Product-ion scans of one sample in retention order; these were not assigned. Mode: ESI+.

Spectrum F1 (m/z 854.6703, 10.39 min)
146.9834=12
158.9603=16
162.9991=5
176.0558=8
178.9906=5
200.9451=12
206.9782=5
216.9248=17
218.9153=8
226.9549=20
311.0147=7
312.0243=10
445.8290=5
463.8992=5
518.3351=6
544.2607=5
599.4848=5
654.6077=5
666.4560=7
717.5336=8
719.5617=7
721.5740=6
782.5626=6
783.4531=7
783.5538=6
783.5916=8
787.6183=7
854.6609=100

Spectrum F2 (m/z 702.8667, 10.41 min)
125.0026=3
135.0059=3
158.9644=15
184.0715=100
185.0784=8
186.0861=2
200.9489=2
226.9516=78
227.9501=5
228.9488=2
294.9473=2
362.9235=10
421.2222=5
453.3806=2
699.6105=2
700.5461=2

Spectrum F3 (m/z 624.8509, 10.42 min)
158.9600=6
159.9747=3
216.9236=28
218.9204=5
223.1418=3
226.9525=41
251.2569=3
303.2226=4
321.1527=3
351.2463=6
352.8698=5
420.8508=3
421.2335=16
422.2309=4
422.9848=3
476.0046=3
477.9807=4
510.2972=3
539.9905=6
541.0204=3
555.4577=3
558.0209=3
621.8317=4
621.9096=7
622.0288=100
622.9252=3
623.0366=19
623.2953=6

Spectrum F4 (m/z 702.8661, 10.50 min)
125.0091=2
158.9640=23
184.0731=100
185.0408=2
185.0727=5
226.9509=66
227.9540=5
296.9945=2
362.9129=3
362.9351=4
421.2312=6
421.2994=2
430.9005=2
497.2578=2

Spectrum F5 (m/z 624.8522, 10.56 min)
134.0166=3
158.9650=14
200.9473=3
215.0622=3
216.9227=17
218.9181=5
226.9533=36
268.2715=3
270.9730=3
321.1413=3
352.8976=4
413.9416=3
421.1949=10
421.2345=35
422.1979=5
422.2437=4
424.2598=3
478.0025=5
510.2801=5
539.9827=4
540.0234=4
560.2172=3
560.2831=3
560.5062=3
621.8896=5
622.0328=100
622.5345=6
623.0357=17

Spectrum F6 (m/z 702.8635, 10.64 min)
99.0828=3
134.9819=3
134.9994=2
158.9642=23
184.0734=87
185.0782=9
226.9507=100
227.9545=5
294.9374=5
317.2065=3
319.2256=2
361.1804=2
362.9295=6
373.2245=2
421.1671=3
421.2266=7
422.1800=2
422.2505=3
425.2881=5
430.8905=5
510.2662=5
700.6114=6

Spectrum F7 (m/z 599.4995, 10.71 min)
107.0896=5
158.9594=5
158.9727=6
176.0800=4
198.1118=5
200.9332=4
216.9181=5
226.9541=8
260.0882=4
270.9711=7
299.0166=4
305.2428=12
315.2312=5
317.1409=6
317.2406=100
318.2489=24
320.1884=4
324.8908=5
421.2038=8
599.5069=12

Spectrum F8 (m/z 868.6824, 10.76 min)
158.9651=10
209.1206=2
221.1236=3
226.9520=36
270.9772=4
291.1801=3
317.2422=11
430.9350=3
445.2773=3
531.0024=2
595.4980=2
599.4974=4
668.5812=3
668.6385=3
732.4620=2
733.5141=6
733.5756=11
734.5302=5
734.5901=9
868.6833=100

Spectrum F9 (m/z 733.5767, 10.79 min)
184.0637=6
217.0735=2
226.9142=3
226.9536=9
280.8864=4
317.2427=23
318.2533=5
321.1489=4
331.2219=5
337.2351=3
351.2413=24
352.2509=7
365.2417=2
395.2131=2
421.1913=4
421.2317=16
422.2325=3
441.3015=5
599.4130=3
599.4992=5
600.4507=5
600.5146=3
662.4506=2
668.4694=2
668.6069=13
669.6037=4
731.6194=3
733.5710=100

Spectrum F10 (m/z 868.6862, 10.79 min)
158.9348=3
158.9653=12
200.9444=2
226.9520=32
262.9870=2
270.9813=2
294.9375=3
299.1218=3
317.2350=10
351.2474=4
370.1891=2
372.9198=2
430.9040=2
588.5340=2
599.4707=2
599.5072=2
668.5715=3
675.4805=2
733.4255=2
733.5602=17
734.5770=11
735.5421=3
735.5861=5
736.5765=2
868.6881=100

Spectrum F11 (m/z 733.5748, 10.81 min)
158.9599=4
184.0284=4
184.0721=9
200.9496=4
226.9545=15
264.2778=5
305.2462=6
317.2444=29
318.2412=3
327.2241=4
331.2036=6
351.2475=32
352.2513=4
405.3025=3
421.1928=8
421.2288=16
422.2401=4
441.2885=5
443.2894=3
459.3036=3
595.5032=5
599.4888=5
599.5250=8
600.4790=3
668.4461=6
668.5934=19
669.6066=10
733.5722=100

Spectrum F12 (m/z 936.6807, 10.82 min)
158.9646=25
200.9138=5
226.9479=76
270.9676=6
317.2374=6
338.9381=4
441.2950=4
510.2729=6
531.0471=5
597.4884=5
599.4873=4
733.5509=8
733.5896=8
808.5747=4
809.5851=4
868.4959=7
868.6874=100
869.6137=13
869.6831=53
870.6138=7
870.6967=17

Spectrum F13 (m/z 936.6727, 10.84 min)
158.9626=37
226.9157=7
226.9483=61
227.9500=4
270.9820=5
317.2381=5
352.8980=5
362.9251=6
364.1457=4
430.8910=5
447.3630=5
668.5797=5
733.5343=5
733.5726=10
734.5803=5
734.8475=4
808.5765=5
810.5948=5
868.3505=4
868.5978=17
868.6965=100
869.4297=4
869.5212=9
869.6859=44
870.6929=12
871.7313=5
890.6243=4
934.6947=6

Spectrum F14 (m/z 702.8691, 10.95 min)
158.9608=19
184.0181=2
184.0727=84
185.0588=2
226.9171=10
226.9519=100
227.9590=5
237.9906=2
294.9342=6
314.1678=2
319.2212=27
320.2236=7
321.2432=2
362.9152=7
365.0973=2
365.2774=3
420.2898=2
421.2269=4
430.8711=3
430.9142=3
497.2649=2
619.5406=2
631.5790=2
700.5240=4
701.2984=3
701.3528=2

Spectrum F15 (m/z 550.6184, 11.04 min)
158.9641=5
184.9804=5
296.3291=4
298.3467=8
303.2416=5
550.6251=100

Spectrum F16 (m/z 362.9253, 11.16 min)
158.9645=100
226.9492=40
227.0511=5
268.3018=6
295.0934=6
332.2061=6
361.1471=23
361.2364=10
361.3728=7

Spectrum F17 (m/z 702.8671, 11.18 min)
158.9336=7
158.9635=37
184.0730=69
185.0727=8
200.9501=3
209.1127=2
226.9502=100
227.9426=6
227.9600=6
230.9539=2
235.1302=3
294.9472=6
295.1867=2
297.0039=3
319.2245=4
321.2527=2
362.9240=9
363.2224=3
421.2335=4
422.2238=2
430.9066=5
499.9033=2
511.3444=3
631.5731=7
632.5726=4
632.6309=3
633.5826=2
700.6353=3

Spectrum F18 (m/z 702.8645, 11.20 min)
124.9986=2
134.9985=2
158.9640=26
184.0012=2
184.0719=72
185.0786=4
226.8852=3
226.9523=100
227.9592=4
257.1469=2
294.9407=8
319.2094=3
362.9001=3
362.9336=6
365.2537=2
377.2123=2
421.2374=2
497.2383=2
511.3858=2
631.5922=3
699.5695=2

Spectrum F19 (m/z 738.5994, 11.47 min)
226.9459=2
421.2329=2
670.6102=100
671.6163=40
672.6178=14

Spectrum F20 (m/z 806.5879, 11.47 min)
146.9819=13
158.9663=3
184.0722=2
226.9530=5
603.5436=2
604.5479=2
623.4893=3
624.4921=3
625.4335=3
625.4950=4
670.4506=3
670.4978=8
670.6100=100
671.4624=3
671.6091=40
672.5429=3
672.6067=10
673.6219=3
749.5080=4
750.4996=2

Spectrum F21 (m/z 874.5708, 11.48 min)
135.0008=3
146.9789=10
158.9631=77
176.0462=5
226.8896=3
226.9521=100
227.9573=9
264.2002=3
312.2702=2
393.8958=2
603.5273=5
626.4829=3
670.3516=3
670.6147=37
671.6013=11
671.6368=10
672.5694=2
672.6333=5
736.6110=3
747.4771=3
749.4822=5
749.5240=3
750.5221=3
806.5748=4
808.5955=8
809.5788=5
810.5302=3
810.6768=2

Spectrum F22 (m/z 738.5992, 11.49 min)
421.2346=2
670.4365=2
670.6076=100
671.4367=3
671.5040=4
671.6130=47
672.5247=2
672.6121=13
673.6114=2

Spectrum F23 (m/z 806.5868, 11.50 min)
146.9827=13
226.9514=4
603.5284=4
625.4877=3
625.5292=4
670.3931=4
670.4384=3
670.6122=100
671.6123=49
672.6177=15
673.6232=3
747.4890=3
749.5132=4

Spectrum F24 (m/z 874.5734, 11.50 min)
146.9823=9
158.9636=79
159.0020=2
159.9600=5
205.9858=2
226.9038=4
226.9509=100
227.9288=3
227.9548=6
228.9544=3
304.1849=2
323.2459=2
421.2399=2
465.3283=3
603.5140=4
605.5287=2
623.5051=3
625.5103=4
670.4683=2
670.6118=24
671.5676=8
671.6132=9
672.6170=6
749.5044=9
808.5546=8
808.5905=9
809.5508=5

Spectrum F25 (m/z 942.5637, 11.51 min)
158.9630=36
226.9515=100
227.9583=3
294.9374=10
625.5114=3
670.5204=2
670.6062=16
671.6115=9
806.5349=2
808.5717=5
809.5835=2
810.5961=2

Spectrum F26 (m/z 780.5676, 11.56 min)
146.9820=6
158.9668=2
184.0762=3
226.9567=2
421.2397=2
510.2904=2
597.4941=2
599.5084=2
644.4111=2
644.4603=7
644.5917=100
645.5980=49
646.4584=3
646.5463=4
646.5987=12
780.5606=3

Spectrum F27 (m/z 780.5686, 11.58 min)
146.9781=5
184.0754=3
421.2404=3
599.5093=2
644.4140=2
644.5931=100
645.4680=3
645.5981=46
646.6031=10
647.6121=2
723.4911=3

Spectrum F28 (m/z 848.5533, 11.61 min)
146.9795=6
158.9631=100
158.9938=3
226.8915=4
226.9500=73
421.2414=2
528.3068=2
644.4888=7
644.5884=30
645.5964=17
646.6039=4
647.6085=3
723.4971=3
780.4779=3
780.5590=4
782.5248=3
782.5779=4
783.5690=6

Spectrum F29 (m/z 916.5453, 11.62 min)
146.9818=5
158.9633=28
226.9508=100
227.9500=4
294.9020=4
294.9366=9
295.9412=3
644.5911=17
645.5906=6
782.5680=3

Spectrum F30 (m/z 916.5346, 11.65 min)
158.9651=38
226.8773=2
226.9497=100
227.9576=3
294.9413=6
644.4680=3
644.5970=15
645.5992=9
782.5654=2

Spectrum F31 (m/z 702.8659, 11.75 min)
104.1061=2
124.9852=2
158.9250=2
158.9658=25
162.0484=3
184.0727=62
185.0705=4
226.9499=100
227.9480=3
247.0876=2
294.9282=8
319.2177=3
321.2446=2
335.2201=2
341.0204=2
361.2320=2
362.9168=6
363.9246=2
364.9300=2
421.2158=3
424.0062=2
430.8581=4
430.9053=3
644.5902=2

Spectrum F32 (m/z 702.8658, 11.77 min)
158.9634=31
184.0177=3
184.0727=50
185.0658=3
221.0549=3
226.8749=3
226.9502=100
227.9597=4
243.0715=2
247.0810=3
294.9446=8
319.2168=9
321.1427=3
321.2298=3
362.9010=6
362.9145=7
421.2076=3
421.2328=4
430.9060=4
542.4964=2
700.6523=3

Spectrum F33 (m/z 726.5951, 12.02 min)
146.9831=15
158.9646=8
202.9920=5
217.9328=5
218.9236=6
226.9533=19
228.9585=6
270.9787=4
316.9911=4
502.4542=5
521.2401=10
542.4839=44
543.4842=31
658.4003=4
658.6099=100
659.5010=5
659.6116=45
660.5727=6
660.6257=13
660.9953=5
666.4775=34
667.4583=11
667.4908=12
668.4598=5
685.4065=8
685.4570=12
686.4455=7
726.6010=5

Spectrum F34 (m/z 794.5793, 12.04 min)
146.9443=7
146.9818=24
164.9121=6
184.0725=10
226.9467=18
270.9611=7
319.8811=6
321.1363=5
385.8766=6
421.2211=9
453.2408=6
509.1822=5
542.2605=15
542.4921=45
543.4543=9
543.5001=12
611.5001=6
658.4554=6
658.6048=100
659.6079=53
660.5913=12
666.3225=6
666.4788=35
667.5132=10
725.5448=24
726.5348=16
726.5751=13
727.5452=7

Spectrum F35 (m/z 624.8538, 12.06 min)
134.9991=3
158.9633=8
202.9350=2
216.9223=11
218.9247=3
226.9488=25
242.9712=2
244.8921=2
264.2669=5
270.9925=4
284.9797=3
321.1400=4
340.3589=3
352.8833=3
354.9052=3
354.9272=4
421.2254=17
422.2405=7
437.9764=2
477.9878=3
510.2701=3
540.0111=6
558.0058=2
560.2589=4
621.8990=4
622.0280=100
623.0361=21
623.2935=3

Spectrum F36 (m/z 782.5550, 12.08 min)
146.9809=58
164.9913=5
184.0734=100
185.0771=7
216.9182=7
226.9488=20
294.9453=5
311.0185=6
352.9027=5
430.9077=5
510.2788=8
577.4991=9
578.5004=7
597.4659=8
598.4821=6
599.4503=10
599.4954=14
600.4490=8
600.5062=12
646.5762=6
647.5956=9
666.4836=7
723.4271=5
723.4747=11
723.5039=13
724.4878=8
780.5232=6
782.5604=20

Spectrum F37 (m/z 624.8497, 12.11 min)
158.9592=9
200.9507=4
216.9197=17
218.9138=5
226.8919=4
226.9126=5
226.9508=27
243.9392=4
264.2636=3
266.2872=3
294.9372=7
321.1309=3
352.9121=3
354.8987=2
362.9180=4
421.2229=10
421.2685=3
422.2314=3
477.9852=3
540.0020=5
558.0021=4
558.2394=3
560.1930=3
560.2609=7
606.6163=5
622.0289=100
622.9609=3
623.0290=20

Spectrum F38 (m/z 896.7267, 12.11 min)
135.1227=6
158.9633=16
200.9609=15
214.0395=6
216.9194=35
218.9219=7
226.9519=100
227.9624=6
243.9465=7
294.9319=11
311.0533=6
348.9307=6
352.8882=17
362.9244=14
420.8502=7
420.8882=10
430.9138=14
488.8971=7
542.2393=9
542.4919=7
543.2571=9
556.8176=6
560.2828=8
583.8754=6
659.5880=7
824.4773=15
825.5171=11
826.5178=7

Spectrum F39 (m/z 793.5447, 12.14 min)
146.9794=27
158.9499=6
184.0726=38
200.9423=6
216.9131=7
226.9412=16
270.9812=5
343.3314=5
541.4709=5
542.2529=10
542.4189=13
542.4921=68
543.4910=45
611.4987=6
612.5092=6
612.5707=6
658.4885=6
658.6125=63
659.6149=26
660.6146=7
666.3301=6
666.3674=5
666.4895=100
667.4673=26
668.4857=14
725.5589=64
726.5547=27
727.5467=17

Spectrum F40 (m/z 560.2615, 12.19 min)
158.9707=1
216.9241=1
221.9193=1
226.9505=1
289.9036=3
421.2361=1
558.1021=1
558.2477=6
560.2621=100

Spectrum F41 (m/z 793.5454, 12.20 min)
146.9815=38
158.9599=5
164.9904=3
184.0730=14
185.0739=5
186.0761=3
226.9521=8
317.9016=3
502.4962=4
520.5123=4
542.2455=5
542.4902=98
543.4931=40
544.5020=4
560.2560=6
611.5145=3
613.5138=4
658.6111=8
659.6157=5
666.3698=8
666.4833=100
667.4839=42
668.5045=10
725.4105=5
725.5551=79
726.5642=32
727.5656=9
735.4874=3

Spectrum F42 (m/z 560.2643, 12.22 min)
104.1063=1
158.9644=3
164.1464=1
218.9112=2
221.9121=2
226.9497=3
227.9480=1
271.8873=1
271.9120=1
289.9100=4
290.9016=1
352.9369=1
357.1385=1
494.2725=1
494.3001=1
558.1417=1
558.2464=10
560.2617=100

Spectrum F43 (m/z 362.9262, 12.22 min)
158.9634=100
163.0807=5
167.9960=7
226.9498=45
232.0522=5

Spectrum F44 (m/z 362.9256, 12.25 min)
158.9648=100
159.9719=9
160.9417=6
167.9935=5
186.0976=6
226.9501=36
246.1928=6

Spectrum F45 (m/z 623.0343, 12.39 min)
269.9321=8
287.9435=6
289.9455=10
290.9276=7
292.9154=5
311.9520=5
331.9498=18
333.9483=5
351.9613=11
352.9413=5
373.9651=6
391.9716=6
393.9635=22
395.9676=7
413.9761=20
415.9734=18
416.9720=5
455.9820=21
475.9892=26
477.9891=41
478.9771=7
540.0076=100
541.0046=13
558.0141=33
559.0171=6
576.2242=6
602.0274=5
623.0301=83

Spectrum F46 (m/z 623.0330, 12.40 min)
168.0020=5
204.9727=5
269.9391=6
274.9372=5
287.9412=6
289.9476=7
290.9248=5
311.9466=5
329.9544=7
331.9495=13
351.9571=10
352.9388=5
353.9530=6
373.9580=5
393.9749=28
411.9740=5
413.9779=20
415.9731=14
455.9903=27
457.9781=4
475.9985=23
477.9903=43
494.0117=4
539.8758=6
540.0056=100
541.0095=13
558.0187=30
623.0317=88

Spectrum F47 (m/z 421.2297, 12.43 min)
113.0253=5
128.9880=6
146.9783=69
147.9926=7
163.0167=11
166.1250=7
184.0728=15
190.0752=5
203.0473=19
221.0562=71
222.9413=5
228.9812=6
247.0684=5
255.8737=5
256.0021=6
258.2436=6
264.2336=5
281.0861=5
315.1827=5
321.1419=100
322.1472=12
331.1794=5
331.2213=17
335.1681=8
339.2232=7
355.1878=9
357.2106=8
410.1419=6

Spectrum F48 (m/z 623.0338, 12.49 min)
125.9905=4
269.9365=4
287.9463=5
289.9417=7
290.9274=5
291.9390=6
309.9430=4
331.9558=12
351.9608=9
353.9592=5
373.9578=5
393.9184=4
393.9673=22
395.9658=4
413.9743=16
415.9688=13
455.9890=17
457.9865=6
475.9889=21
477.9884=43
478.9810=6
494.0006=4
540.0080=100
541.0145=15
557.9127=4
558.0176=33
559.0323=4
623.0311=90

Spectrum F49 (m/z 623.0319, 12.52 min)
269.9370=4
274.9320=4
289.9425=6
290.9238=4
291.9389=5
329.9602=6
331.9543=12
333.9566=3
349.9622=4
351.9582=6
352.9423=4
353.9483=5
354.9379=3
393.9702=21
395.9605=4
413.9787=12
415.9696=11
455.9883=18
456.9920=3
457.9797=6
475.9927=21
477.9850=37
478.9919=7
540.0057=100
541.0093=11
558.0189=32
559.0278=4
623.0333=99

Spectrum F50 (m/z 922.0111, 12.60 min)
301.1367=10
302.1450=4
302.8865=3
305.1120=3
344.0932=2
389.0539=2
489.1453=3
622.0216=3
643.9947=3
677.9514=4
731.1017=2
741.6541=3
789.9552=3
790.0029=4
922.0108=100

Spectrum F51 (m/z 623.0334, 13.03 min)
125.9907=4
269.9370=4
287.9460=5
289.9449=6
290.9268=4
291.9392=6
292.9258=4
309.9495=4
331.9521=11
333.9519=5
351.9614=11
353.9569=5
391.9776=4
393.9697=22
395.9694=5
413.9778=15
415.9736=16
416.9576=4
455.9899=20
457.9855=6
475.9950=25
477.9871=37
478.9838=4
540.0078=100
541.0066=13
558.0158=30
559.0099=4
623.0322=88

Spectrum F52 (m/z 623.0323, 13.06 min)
125.9909=5
269.9362=4
274.9340=4
289.9413=8
290.9238=5
309.9487=4
311.9492=5
331.9524=14
333.9459=4
351.9606=10
352.9441=4
353.9534=7
391.9736=4
393.9702=25
395.9663=5
413.9758=17
415.9728=16
416.9602=4
455.9870=23
457.9835=9
475.9951=22
477.9910=42
478.9830=6
540.0055=100
541.0092=16
558.0203=37
559.0213=4
623.0327=99

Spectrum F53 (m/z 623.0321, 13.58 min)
125.9901=5
269.9379=5
289.9437=7
290.9266=4
291.9394=5
309.9512=5
329.9574=5
331.9538=13
333.9500=4
351.9614=11
352.9420=4
353.9541=5
373.9619=5
391.9789=4
393.9693=24
395.9668=5
413.9788=14
415.9746=16
455.9850=20
457.9854=6
475.9929=22
477.9893=39
478.9849=5
540.0060=100
541.0086=13
558.0169=33
559.0179=4
623.0320=91

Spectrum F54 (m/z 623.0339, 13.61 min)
125.9902=4
269.9410=4
287.9458=5
289.9450=8
290.9255=4
291.9391=3
311.9484=3
329.9586=4
331.9535=11
333.9492=4
351.9581=6
353.9555=5
373.9624=5
391.9773=3
393.9706=24
395.9701=4
413.9760=15
415.9704=15
455.9855=22
457.9836=7
475.9926=24
477.9901=39
478.9863=6
540.0054=100
541.0063=11
558.0186=33
623.0334=95

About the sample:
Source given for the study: animalia
Mass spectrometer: maXis
Preparation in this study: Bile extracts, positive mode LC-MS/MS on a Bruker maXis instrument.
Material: bile
Method: positive mode LC-MS/MS, maXis
Dataset: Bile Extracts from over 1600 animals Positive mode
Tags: Bile Acids, Animals, Bile Salts
